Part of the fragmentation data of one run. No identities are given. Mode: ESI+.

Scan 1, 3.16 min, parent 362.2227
89.0608 : 554
102.0668 : 107
111.0735 : 69
133.0858 : 1000
134.0898 : 58
155.1000 : 85
164.1048 : 57
177.1119 : 489
178.1159 : 85
221.1343 : 69
222.1464 : 51
265.1675 : 63
283.1744 : 88
360.2020 : 63

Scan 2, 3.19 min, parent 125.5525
89.9623 : 1000
114.0430 : 469
118.0059 : 306

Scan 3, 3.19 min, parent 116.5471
105.0392 : 537
114.0417 : 1000
116.5470 : 402

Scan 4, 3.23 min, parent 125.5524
88.9314 : 888
104.0305 : 847
105.0144 : 908
107.0043 : 714
107.0488 : 1000
120.9812 : 735

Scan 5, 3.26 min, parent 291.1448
152.0589 : 57
157.0843 : 162
158.0891 : 27
174.0778 : 39
189.0464 : 107
205.0915 : 26
207.0513 : 68
218.1011 : 68
233.0672 : 149
240.1123 : 53
249.1146 : 34
251.0819 : 88
259.0845 : 49
262.1277 : 38
269.9208 : 36
271.1313 : 26
277.0962 : 110
291.1446 : 1000

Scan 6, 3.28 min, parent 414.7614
89.0588 : 399
133.0869 : 1000
145.0685 : 399
166.0900 : 430
177.1142 : 970
178.1219 : 490
189.0440 : 437
195.1191 : 426
221.1397 : 407
243.1474 : 437
298.1267 : 593
305.9230 : 449
310.0942 : 589
328.1164 : 460
354.1196 : 544
354.2267 : 475
396.8733 : 407
399.7691 : 494

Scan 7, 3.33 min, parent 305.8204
123.0716 : 895
151.0634 : 503
167.0806 : 497
175.1220 : 772
183.1316 : 807
189.0942 : 941
196.1383 : 532
204.1389 : 748
218.1608 : 755
223.0139 : 614
226.9486 : 608
233.1317 : 801
240.1814 : 596
251.1472 : 702
252.1351 : 526
262.1944 : 526
263.1870 : 573
277.1704 : 1000

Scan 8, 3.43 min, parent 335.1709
124.0811 : 100
133.0870 : 392
151.0775 : 79
155.0975 : 104
167.0720 : 87
177.1103 : 323
203.1310 : 81
221.1429 : 102
233.0673 : 241
239.1467 : 112
246.1367 : 100
260.0656 : 104
263.1409 : 112
265.1667 : 116
289.0252 : 79
309.9263 : 85
315.1606 : 89
333.0669 : 1000

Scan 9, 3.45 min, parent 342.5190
89.0593 : 853
90.0621 : 234
113.0408 : 170
114.0537 : 154
133.0876 : 1000
137.0641 : 220
152.0584 : 416
161.0676 : 287
174.0725 : 279
177.1177 : 211
189.0491 : 260
204.7688 : 167
207.0558 : 290
233.0696 : 156
271.1334 : 489
277.0902 : 219
307.1583 : 167
325.2018 : 181

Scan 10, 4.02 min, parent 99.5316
79.0184 : 322
88.0238 : 1000
97.0310 : 289

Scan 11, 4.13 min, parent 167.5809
84.9600 : 637
112.9905 : 264
120.9830 : 394
127.1085 : 479
130.9838 : 268
131.0021 : 1000
133.9797 : 366
138.9919 : 271
143.9970 : 461
149.0123 : 870
162.0041 : 701

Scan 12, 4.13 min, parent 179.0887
127.1117 : 855
131.0005 : 390
139.0152 : 274
149.0136 : 469
149.9431 : 195
157.9827 : 623
159.9506 : 324
167.0246 : 660
172.0280 : 1000

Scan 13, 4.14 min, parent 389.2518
103.0761 : 28
135.0770 : 12
260.1234 : 13
269.1133 : 15
287.1103 : 16
316.8510 : 14
324.3631 : 11
351.1796 : 29
363.8525 : 12
368.8799 : 21
369.2034 : 23
370.1963 : 39
370.8845 : 42
372.1880 : 18
386.4746 : 11
387.2039 : 166
387.2438 : 32
389.2503 : 1000

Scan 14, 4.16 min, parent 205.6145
91.0570 : 187
110.9774 : 284
118.0527 : 219
154.0985 : 156
156.8986 : 282
157.0172 : 228
167.0884 : 275
170.9595 : 153
172.1089 : 228
175.0301 : 165
176.1012 : 230
182.9464 : 153
185.1019 : 1000
186.9765 : 284
194.1083 : 738
197.0537 : 124
199.0608 : 201
203.1111 : 224

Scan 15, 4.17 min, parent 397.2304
87.0458 : 49
103.0768 : 98
117.0904 : 111
118.0953 : 57
133.0857 : 126
134.0886 : 57
147.0993 : 78
172.0723 : 51
305.8433 : 52
313.1483 : 66
341.8729 : 57
356.2296 : 50
371.1239 : 58
390.0143 : 69
394.7267 : 92
395.2231 : 54
395.7195 : 49
397.2288 : 1000

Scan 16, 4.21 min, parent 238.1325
109.0995 : 81
112.0306 : 128
127.1130 : 449
131.0013 : 372
131.0233 : 107
133.0862 : 105
149.0154 : 191
150.0190 : 84
167.0202 : 90
175.0331 : 90
175.0816 : 336
184.0886 : 246
201.1498 : 116
219.0896 : 325
219.1284 : 158
221.1688 : 81
223.0512 : 339
238.1325 : 1000

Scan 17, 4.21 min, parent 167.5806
98.9762 : 55
109.1034 : 62
112.9912 : 47
127.1111 : 696
128.1115 : 63
128.1301 : 54
131.0012 : 1000
147.0685 : 56
149.0123 : 902
151.0254 : 54
153.0110 : 69
156.0791 : 201
159.0766 : 126
160.0546 : 66

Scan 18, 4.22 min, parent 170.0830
105.0364 : 47
109.0999 : 86
110.1097 : 57
112.9921 : 40
127.1119 : 646
128.1127 : 87
131.0011 : 261
134.9948 : 41
147.0654 : 54
149.0131 : 457
149.0418 : 60
156.0775 : 49
159.0725 : 96
167.0226 : 1000
168.0300 : 117

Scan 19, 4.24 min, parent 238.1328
112.0297 : 139
127.1094 : 307
131.0058 : 185
134.0976 : 214
149.0128 : 435
151.0357 : 165
171.0318 : 129
177.1103 : 281
184.0813 : 183
189.0408 : 133
191.9613 : 167
200.9253 : 127
207.0529 : 247
209.0717 : 180
219.0564 : 565
221.0487 : 174
223.0457 : 365
238.1331 : 1000

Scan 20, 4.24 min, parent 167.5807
84.9608 : 267
84.9863 : 117
97.9924 : 52
98.9694 : 112
103.9793 : 121
120.9827 : 132
125.0272 : 172
127.1111 : 195
128.1126 : 108
131.0052 : 202
143.9914 : 238
145.0004 : 132
146.0304 : 116
149.0156 : 1000
162.0100 : 395

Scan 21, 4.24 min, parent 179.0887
109.0990 : 273
109.9525 : 162
121.0967 : 151
127.1123 : 761
128.1131 : 113
129.1181 : 124
131.0008 : 327
134.9423 : 76
149.0132 : 721
154.9911 : 163
162.0086 : 87
162.0428 : 77
164.9834 : 171
167.0232 : 1000
168.0867 : 162
172.0284 : 979
173.0259 : 97
176.9852 : 95

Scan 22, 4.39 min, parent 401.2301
103.0750 : 295
117.0909 : 115
133.0862 : 139
147.1044 : 147
151.0877 : 47
158.0961 : 37
161.1183 : 38
177.1131 : 83
178.1124 : 35
180.1054 : 66
187.1129 : 58
191.1290 : 71
202.1136 : 71
223.1510 : 61
239.1496 : 59
345.1883 : 35
387.2485 : 39
401.2315 : 1000

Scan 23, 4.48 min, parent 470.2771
89.0592 : 58
103.0755 : 134
117.0932 : 75
133.0847 : 54
165.1111 : 32
175.1112 : 44
177.1126 : 79
224.1339 : 43
253.1734 : 33
359.2032 : 50
377.8783 : 35
396.4845 : 29
418.9350 : 30
452.3351 : 46
467.2147 : 34
467.2647 : 91
467.7686 : 129
470.2767 : 1000

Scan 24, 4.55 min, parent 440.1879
89.0602 : 129
103.0765 : 364
117.0895 : 169
147.1019 : 166
161.1157 : 150
175.1406 : 218
177.1210 : 147
189.1640 : 138
235.1662 : 222
278.1266 : 136
293.0133 : 158
349.0054 : 164
367.0163 : 285
431.1818 : 344
431.6835 : 148
437.2491 : 149
438.2500 : 160
440.1886 : 1000

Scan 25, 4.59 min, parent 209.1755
85.1020 : 237
97.0763 : 142
110.0966 : 197
123.1168 : 118
130.0974 : 149
135.1160 : 128
142.0836 : 139
146.1144 : 268
158.0940 : 465
159.0927 : 115
172.0976 : 131
190.1075 : 1000
191.1081 : 119
191.9367 : 125
193.0579 : 119
195.9061 : 79
200.9458 : 313
205.0677 : 95

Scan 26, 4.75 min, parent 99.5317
79.0188 : 608
82.0218 : 174
87.0064 : 106
88.0223 : 1000
94.9988 : 178
97.0288 : 321
97.0744 : 53

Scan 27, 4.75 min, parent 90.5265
79.0170 : 1000
88.0238 : 476

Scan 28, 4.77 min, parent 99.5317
80.9938 : 197
88.0244 : 1000
96.9971 : 192
97.0284 : 489

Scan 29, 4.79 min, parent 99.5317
79.0216 : 389
88.0232 : 363
88.0495 : 183
97.0126 : 156
97.0297 : 1000

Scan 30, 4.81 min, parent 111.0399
79.0178 : 528
88.0222 : 676
89.9642 : 621
97.0292 : 806
99.0150 : 778
100.0336 : 1000

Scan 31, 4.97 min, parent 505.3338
89.0606 : 44
90.0671 : 40
103.0763 : 100
117.0910 : 79
147.0998 : 44
173.1033 : 30
177.1130 : 51
189.0450 : 32
209.1391 : 36
247.0859 : 35
257.1335 : 39
340.9024 : 32
360.1189 : 35
385.1636 : 35
493.9141 : 32
503.2956 : 159
503.8097 : 43
505.3344 : 1000

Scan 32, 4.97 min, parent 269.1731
129.0240 : 199
139.0484 : 236
177.0605 : 248
178.0581 : 217
198.1863 : 173
198.9298 : 182
214.9146 : 182
215.8892 : 236
223.9100 : 187
224.8938 : 243
225.9041 : 276
228.1046 : 185
233.0727 : 194
234.9027 : 276
234.9518 : 217
249.1077 : 168
250.9804 : 217
269.1750 : 1000

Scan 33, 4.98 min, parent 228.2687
228.2683 : 1000

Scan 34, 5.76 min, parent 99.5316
88.0251 : 1000
90.5265 : 567
99.5295 : 680

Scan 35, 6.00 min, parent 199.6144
113.0982 : 389
114.0258 : 116
121.1088 : 369
132.0465 : 576
134.0834 : 490
149.0090 : 1000
167.0231 : 833
177.2142 : 56
188.1054 : 611
191.1782 : 505
191.9458 : 429
192.0410 : 187

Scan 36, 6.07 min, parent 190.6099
97.0629 : 133
100.9899 : 147
111.0753 : 91
112.0263 : 114
119.0817 : 116
121.0980 : 122
131.0008 : 225
131.0531 : 90
148.8329 : 68
149.0136 : 294
150.1326 : 123
151.0181 : 112
167.0230 : 1000
174.9653 : 52
177.9518 : 182
179.0995 : 182
185.0355 : 87
188.1075 : 583

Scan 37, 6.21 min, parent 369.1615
136.9204 : 219
136.9391 : 206
154.9319 : 331
172.9633 : 213
185.9396 : 297
190.9519 : 1000
202.9531 : 232
208.9665 : 316
223.1364 : 246
230.1926 : 217
271.1953 : 322
302.8771 : 240
341.8681 : 200
351.1623 : 371
353.2670 : 198
363.3544 : 200
367.2886 : 202
369.1660 : 665

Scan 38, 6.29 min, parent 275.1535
183.0769 : 301
189.0399 : 195
194.9237 : 288
196.9499 : 277
204.0586 : 390
226.1462 : 333
227.2027 : 164
234.0679 : 90
235.0754 : 135
237.0619 : 127
239.1261 : 182
248.9347 : 216
253.0439 : 190
256.0231 : 224
257.1897 : 148
260.2600 : 50
273.1604 : 187
275.1574 : 1000

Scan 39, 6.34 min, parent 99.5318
79.0171 : 379
82.0115 : 127
88.0223 : 1000
96.0063 : 122
97.0280 : 374

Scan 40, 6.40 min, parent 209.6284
95.0854 : 349
111.1152 : 178
131.0015 : 207
142.0719 : 254
149.0102 : 383
150.0152 : 163
157.0144 : 198
167.0215 : 1000
173.9227 : 168
180.1104 : 176
185.0297 : 168
189.0436 : 239
189.1140 : 312
189.1679 : 278
190.0363 : 185
193.1952 : 171
198.1207 : 498
205.1932 : 219

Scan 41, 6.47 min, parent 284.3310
85.0672 : 33
95.0856 : 29
97.1033 : 48
101.0526 : 47
126.0635 : 30
127.1461 : 36
139.1121 : 64
163.1552 : 32
164.1513 : 43
191.1771 : 35
213.1796 : 28
240.1584 : 58
248.2493 : 38
260.9260 : 33
264.2481 : 29
265.2509 : 30
266.9501 : 36
284.3320 : 1000

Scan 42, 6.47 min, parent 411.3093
178.1243 : 99
195.9439 : 128
202.1116 : 84
228.0737 : 89
254.1815 : 113
263.1937 : 85
266.8375 : 131
267.0335 : 81
306.2794 : 105
309.1943 : 84
340.3994 : 93
361.2051 : 86
365.6769 : 90
391.3401 : 93
393.1882 : 97
394.1915 : 96
409.2766 : 109
411.3058 : 1000

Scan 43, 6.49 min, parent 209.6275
83.0840 : 191
99.0818 : 251
107.0852 : 327
111.1149 : 82
130.9994 : 164
149.0145 : 1000
167.0262 : 615
172.0335 : 194
174.1367 : 361
185.0436 : 197
187.1062 : 76
189.1112 : 364
191.1851 : 224
198.1175 : 579
207.9867 : 197

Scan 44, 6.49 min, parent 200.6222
111.1158 : 288
130.9991 : 245
149.0146 : 242
157.9738 : 106
167.0224 : 1000
182.9722 : 242
189.1051 : 503
189.1362 : 76
191.9422 : 96
198.1208 : 775

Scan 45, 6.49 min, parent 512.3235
133.0873 : 201
149.1339 : 118
211.1034 : 132
227.2024 : 283
269.9168 : 124
303.1934 : 185
315.6618 : 116
369.2270 : 113
404.2199 : 110
430.4668 : 131
488.3005 : 214
492.3357 : 106
499.0019 : 140
505.7042 : 115
507.4962 : 451
508.0002 : 118
509.3380 : 149
512.3294 : 1000

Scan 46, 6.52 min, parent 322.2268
165.0011 : 208
167.0290 : 206
223.0487 : 319
229.2139 : 171
233.0708 : 263
248.8938 : 194
249.0726 : 178
261.2372 : 199
277.0977 : 459
283.1572 : 409
283.2689 : 229
286.1700 : 293
287.1538 : 182
290.0267 : 199
297.0405 : 196
299.1229 : 457
301.1691 : 1000
305.2544 : 162

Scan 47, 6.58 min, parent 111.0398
87.0045 : 480
88.0238 : 1000
90.9644 : 81
97.0069 : 187
97.0306 : 791
100.0312 : 432

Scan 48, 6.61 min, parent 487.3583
151.1517 : 10
158.9663 : 12
202.1111 : 11
229.1428 : 9
232.0699 : 10
232.9314 : 13
236.8642 : 13
270.0653 : 9
290.9024 : 9
396.8568 : 10
429.3163 : 17
429.3446 : 9
431.3298 : 14
442.7589 : 12
453.3028 : 11
475.2883 : 12
485.3046 : 16
487.3577 : 1000

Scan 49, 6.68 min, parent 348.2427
93.0694 : 74
95.0837 : 71
112.0315 : 71
131.0016 : 110
149.0132 : 52
160.1223 : 48
167.0179 : 56
205.0421 : 50
205.0687 : 60
223.0482 : 226
224.0487 : 50
227.1997 : 91
230.1345 : 112
293.1758 : 156
311.1909 : 336
311.2556 : 113
329.1986 : 321
348.2428 : 1000

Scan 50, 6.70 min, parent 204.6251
93.0706 : 181
97.1095 : 147
107.0840 : 231
109.1017 : 144
111.0785 : 129
125.0992 : 134
131.0005 : 348
135.1150 : 240
149.0122 : 966
164.9374 : 143
167.0235 : 1000
168.0275 : 119
184.1116 : 129
186.9319 : 191
193.1177 : 403
193.2183 : 164
196.9691 : 146
202.1231 : 508

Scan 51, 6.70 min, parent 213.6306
94.0726 : 452
107.0859 : 519
121.0965 : 289
131.0006 : 664
131.0738 : 586
132.9627 : 428
136.8547 : 125
146.0190 : 303
149.0130 : 457
167.0223 : 226
167.1433 : 486
172.0251 : 173
175.9329 : 476
183.9544 : 452
192.9399 : 640
193.1180 : 476
202.1225 : 1000
211.1231 : 361

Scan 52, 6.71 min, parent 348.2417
137.1381 : 560
151.1515 : 698
161.0163 : 710
168.0490 : 623
203.1039 : 566
205.0624 : 547
223.0461 : 553
229.0309 : 654
231.1470 : 767
244.8686 : 679
249.0937 : 553
259.0542 : 553
259.1832 : 717
279.0773 : 1000
311.1954 : 830
321.9978 : 616
328.8624 : 698
341.3658 : 817

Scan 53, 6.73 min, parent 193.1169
93.0706 : 292
98.9761 : 248
121.1066 : 234
123.1390 : 237
132.0074 : 259
148.8222 : 74
149.0136 : 402
149.0708 : 85
149.8685 : 118
151.1462 : 110
156.9665 : 240
167.0247 : 1000
167.0580 : 328
169.1560 : 182
174.9638 : 270
174.9870 : 251
185.0319 : 220
193.1178 : 493

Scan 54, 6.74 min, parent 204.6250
95.0849 : 188
107.0849 : 281
111.0778 : 163
112.0347 : 113
121.1037 : 242
131.0024 : 625
135.1190 : 175
137.1322 : 158
149.0117 : 728
151.1544 : 194
167.0221 : 671
169.1558 : 387
171.0120 : 105
177.1656 : 127
185.0369 : 168
193.1171 : 1000
193.1953 : 135
202.1221 : 656

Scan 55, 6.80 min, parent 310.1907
131.0007 : 102
149.1308 : 74
150.0444 : 115
160.0551 : 140
177.0595 : 149
178.0649 : 136
205.0388 : 158
233.8908 : 167
241.0558 : 159
247.0542 : 76
251.0840 : 95
252.1358 : 107
267.0748 : 92
271.7170 : 76
279.0726 : 74
283.8961 : 96
284.8854 : 115
310.1932 : 1000

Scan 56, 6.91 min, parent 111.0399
79.0153 : 58
81.8918 : 342
83.0494 : 130
88.0246 : 1000
97.0302 : 377
102.9127 : 196

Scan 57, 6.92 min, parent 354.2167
111.1203 : 167
123.1213 : 131
160.0590 : 159
182.0718 : 120
189.0832 : 108
201.0437 : 130
204.0812 : 258
217.1359 : 108
219.0519 : 209
226.1012 : 108
245.2260 : 197
281.1735 : 137
283.2610 : 299
284.2623 : 136
285.2675 : 218
293.0865 : 152
309.1035 : 116
354.2198 : 1000

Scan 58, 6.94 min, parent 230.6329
85.1012 : 521
89.0639 : 226
116.0051 : 167
117.0891 : 219
127.1120 : 1000
128.1173 : 226
149.0113 : 448
149.1352 : 158
183.0685 : 561
201.0815 : 170
201.1117 : 210
210.1212 : 250
211.0724 : 309
219.0932 : 528
219.1288 : 359
221.0797 : 167
221.1029 : 125
229.0915 : 172

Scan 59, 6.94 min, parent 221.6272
109.1025 : 126
110.1034 : 137
127.1098 : 629
152.0073 : 95
153.0072 : 125
161.1312 : 92
167.0213 : 349
167.1751 : 46
172.0256 : 93
182.0804 : 171
183.0660 : 93
210.1226 : 145
219.0890 : 1000
219.1289 : 161
220.0680 : 126
220.0955 : 122

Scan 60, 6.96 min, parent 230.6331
85.0636 : 563
85.1149 : 487
96.0903 : 492
103.0762 : 387
111.0812 : 467
117.0841 : 437
121.0995 : 467
127.1162 : 829
131.1043 : 502
149.0103 : 452
149.1322 : 492
159.1358 : 342
173.1488 : 382
201.0859 : 412
210.1285 : 693
211.2120 : 457
219.0896 : 1000
219.1273 : 839

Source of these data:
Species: Homo sapiens
Acquired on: maXis
This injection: method: C18 reverse phase, ESI positive, maXis; material: facial skin swab; clinical group: healthy; extract: ethanol-water 1:1
Project: Shiseido skin samples
